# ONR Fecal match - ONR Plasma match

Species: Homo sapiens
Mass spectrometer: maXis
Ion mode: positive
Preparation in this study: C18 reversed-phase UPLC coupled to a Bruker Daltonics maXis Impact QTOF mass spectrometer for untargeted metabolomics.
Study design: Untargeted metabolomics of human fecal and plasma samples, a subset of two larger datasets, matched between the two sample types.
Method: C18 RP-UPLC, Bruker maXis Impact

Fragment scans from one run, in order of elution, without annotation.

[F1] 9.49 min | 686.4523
masses = { 123.043, 144.077, 227.130, 387.213, 387.246, 505.348, 683.445, 684.476, 686.450 };
heights = { 42, 47, 59, 48, 127, 36, 77, 45, 1000 };

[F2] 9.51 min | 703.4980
masses = { 179.068, 387.256, 401.232, 517.348, 699.494, 699.981, 700.483, 700.983, 701.362, 701.487, 703.499 };
heights = { 28, 35, 76, 35, 35, 375, 425, 104, 24, 148, 1000 };

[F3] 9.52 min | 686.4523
masses = { 107.086, 117.092, 179.113, 197.080, 227.125, 383.211, 387.247, 389.237, 401.212, 447.287, 516.369, 563.377, 683.478, 684.414, 686.454 };
heights = { 42, 43, 41, 73, 71, 44, 136, 45, 65, 46, 53, 69, 81, 58, 1000 };

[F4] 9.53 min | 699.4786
masses = { 123.044, 195.100, 197.082, 311.300, 387.248, 401.234, 402.239, 664.443, 664.932, 665.470, 665.934, 696.470, 697.457, 699.477 };
heights = { 17, 34, 17, 35, 46, 94, 34, 25, 30, 21, 25, 26, 55, 1000 };

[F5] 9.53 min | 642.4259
masses = { 109.104, 123.042, 135.081, 183.101, 217.111, 253.148, 277.176, 283.264, 284.267, 311.296, 312.298, 317.172, 318.181, 387.260, 583.280, 639.453, 639.621, 640.419, 642.424 };
heights = { 34, 24, 23, 27, 23, 29, 22, 80, 27, 50, 33, 113, 33, 55, 23, 50, 25, 38, 1000 };

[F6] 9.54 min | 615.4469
masses = { 181.084, 211.094, 261.135, 295.158, 315.158, 317.172, 321.243, 329.249, 330.247, 361.208, 387.251, 407.323, 409.351, 425.343, 426.348, 427.351, 431.267, 612.404, 613.312, 613.406, 613.454, 615.443 };
heights = { 42, 34, 34, 28, 84, 39, 40, 61, 26, 28, 77, 33, 35, 140, 48, 90, 26, 26, 45, 80, 53, 1000 };

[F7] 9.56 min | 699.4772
masses = { 123.047, 184.890, 211.096, 287.105, 287.130, 401.234, 695.469, 696.464, 697.459, 699.477 };
heights = { 13, 18, 15, 13, 13, 64, 18, 56, 51, 1000 };

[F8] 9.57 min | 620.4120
masses = { 125.991, 289.943, 329.960, 331.955, 333.950, 351.961, 373.966, 393.972, 395.970, 413.979, 415.971, 455.988, 457.987, 475.995, 477.991, 478.993, 540.007, 541.010, 558.018, 617.434, 618.439, 620.413 };
heights = { 37, 68, 37, 115, 57, 60, 36, 170, 46, 118, 106, 204, 57, 195, 329, 43, 1000, 120, 261, 38, 37, 323 };

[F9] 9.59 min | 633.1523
masses = { 153.055, 191.068, 223.066, 225.060, 283.264, 285.010, 299.063, 311.292, 317.178, 341.012, 355.074, 356.076, 357.069, 361.029, 373.101, 411.366, 573.361, 598.397, 598.894, 630.440, 631.422, 633.151 };
heights = { 13, 12, 35, 27, 22, 14, 13, 13, 13, 13, 36, 25, 90, 17, 24, 14, 13, 24, 16, 28, 89, 1000 };

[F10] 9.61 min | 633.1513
masses = { 80.949, 197.079, 223.066, 263.130, 285.006, 299.058, 301.062, 305.172, 329.161, 333.212, 334.211, 355.069, 356.071, 357.070, 359.226, 373.095, 573.380, 598.894, 630.451, 631.420, 631.483, 633.150 };
heights = { 19, 27, 46, 20, 27, 37, 29, 21, 22, 19, 23, 35, 30, 30, 22, 21, 29, 33, 19, 106, 29, 1000 };

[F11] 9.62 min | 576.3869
masses = { 161.133, 177.112, 233.078, 237.115, 267.273, 275.163, 317.180, 321.164, 449.331, 486.048, 537.316, 573.374, 573.409, 574.396, 576.383 };
heights = { 25, 30, 39, 29, 26, 41, 28, 39, 31, 27, 28, 45, 75, 103, 1000 };

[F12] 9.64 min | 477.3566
masses = { 80.948, 121.063, 184.888, 219.101, 475.330, 475.385, 477.356 };
heights = { 33, 36, 107, 61, 100, 45, 1000 };

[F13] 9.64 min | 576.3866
masses = { 181.084, 233.078, 255.119, 293.133, 317.175, 449.324, 573.380, 573.431, 574.385, 576.388 };
heights = { 64, 49, 63, 37, 66, 61, 106, 121, 81, 1000 };

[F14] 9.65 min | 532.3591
masses = { 97.103, 109.101, 125.099, 171.102, 184.890, 189.112, 195.098, 227.129, 245.138, 249.112, 341.305, 511.407, 529.374, 529.407, 530.426, 532.360 };
heights = { 47, 38, 88, 100, 59, 64, 43, 198, 145, 41, 74, 47, 34, 61, 34, 1000 };

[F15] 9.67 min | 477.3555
masses = { 184.890, 219.100, 243.845, 307.113, 474.392, 475.338, 477.356 };
heights = { 81, 52, 41, 69, 44, 113, 1000 };

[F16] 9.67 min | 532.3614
masses = { 123.041, 125.097, 140.070, 183.028, 184.889, 185.890, 195.099, 227.128, 237.112, 245.139, 249.113, 282.282, 339.298, 341.306, 342.314, 474.403, 511.399, 512.402, 529.403, 530.409, 532.361 };
heights = { 62, 108, 46, 52, 100, 59, 75, 169, 58, 82, 39, 55, 106, 44, 57, 40, 45, 52, 110, 66, 1000 };

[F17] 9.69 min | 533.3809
masses = { 184.888, 195.099, 227.131, 229.145, 233.116, 251.129, 339.290, 340.296, 489.333, 531.363, 531.443, 531.857, 533.382 };
heights = { 31, 122, 45, 33, 29, 46, 62, 50, 29, 230, 28, 33, 1000 };

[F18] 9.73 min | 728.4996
masses = { 533.380, 639.460, 685.434, 686.448, 724.965, 725.390, 725.452, 725.513, 725.811, 725.972, 726.492, 728.497 };
heights = { 17, 14, 24, 13, 15, 13, 28, 30, 22, 22, 16, 1000 };

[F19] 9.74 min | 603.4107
masses = { 147.114, 242.844, 321.167, 333.172, 533.383, 600.394, 601.400, 601.494, 603.409 };
heights = { 31, 40, 29, 39, 64, 32, 81, 87, 1000 };

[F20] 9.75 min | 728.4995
masses = { 140.069, 151.074, 233.114, 293.140, 533.383, 639.471, 685.440, 687.442, 724.975, 725.394, 725.505, 726.513, 728.500 };
heights = { 12, 12, 13, 12, 13, 13, 20, 13, 17, 16, 28, 24, 1000 };

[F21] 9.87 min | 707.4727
masses = { 107.085, 175.137, 181.081, 197.081, 227.126, 519.371, 533.379, 663.435, 704.472, 704.529, 705.468, 707.473 };
heights = { 36, 37, 42, 45, 38, 103, 80, 36, 55, 42, 163, 1000 };

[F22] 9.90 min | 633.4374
masses = { 107.968, 123.079, 138.909, 139.079, 347.145, 349.160, 463.340, 464.340, 477.352, 630.452, 631.453, 633.436 };
heights = { 47, 40, 46, 48, 45, 116, 75, 44, 84, 46, 192, 1000 };

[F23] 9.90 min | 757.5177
masses = { 80.946, 285.143, 295.142, 754.524, 755.518, 757.519 };
heights = { 21, 26, 21, 23, 33, 1000 };

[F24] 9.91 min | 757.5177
masses = { 95.085, 123.042, 184.076, 184.890, 249.113, 277.219, 589.404, 755.450, 755.508, 757.519 };
heights = { 21, 32, 18, 23, 16, 17, 15, 15, 21, 1000 };

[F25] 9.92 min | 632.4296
masses = { 123.042, 184.890, 209.080, 349.160, 477.367, 587.425, 629.402, 629.451, 630.464, 632.431 };
heights = { 28, 27, 37, 42, 35, 46, 34, 40, 41, 1000 };

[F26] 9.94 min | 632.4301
masses = { 184.892, 189.110, 195.099, 477.361, 478.358, 587.439, 629.410, 629.513, 630.439, 632.429 };
heights = { 34, 24, 30, 42, 25, 23, 35, 31, 35, 1000 };

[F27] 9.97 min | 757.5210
masses = { 184.890, 215.145, 227.128, 447.282, 505.347, 533.381, 589.414, 755.468, 755.505, 755.589, 757.519 };
heights = { 10, 8, 7, 7, 7, 8, 7, 10, 15, 6, 1000 };

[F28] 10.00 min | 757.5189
masses = { 181.085, 185.892, 195.099, 389.246, 447.290, 533.391, 563.369, 719.554, 755.512, 757.518 };
heights = { 13, 8, 9, 11, 14, 14, 9, 12, 27, 1000 };

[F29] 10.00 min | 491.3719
masses = { 135.119, 141.086, 149.098, 184.888, 189.092, 209.116, 242.843, 451.364, 488.420, 489.312, 489.348, 489.393, 491.371 };
heights = { 131, 47, 51, 82, 87, 169, 58, 56, 64, 81, 70, 68, 1000 };

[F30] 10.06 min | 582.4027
masses = { 101.071, 137.058, 143.084, 184.890, 211.092, 215.091, 223.094, 415.284, 558.009, 579.330, 579.420, 579.662, 580.350, 580.432, 580.596, 582.403 };
heights = { 43, 66, 40, 65, 42, 38, 46, 49, 51, 43, 105, 133, 43, 59, 42, 1000 };
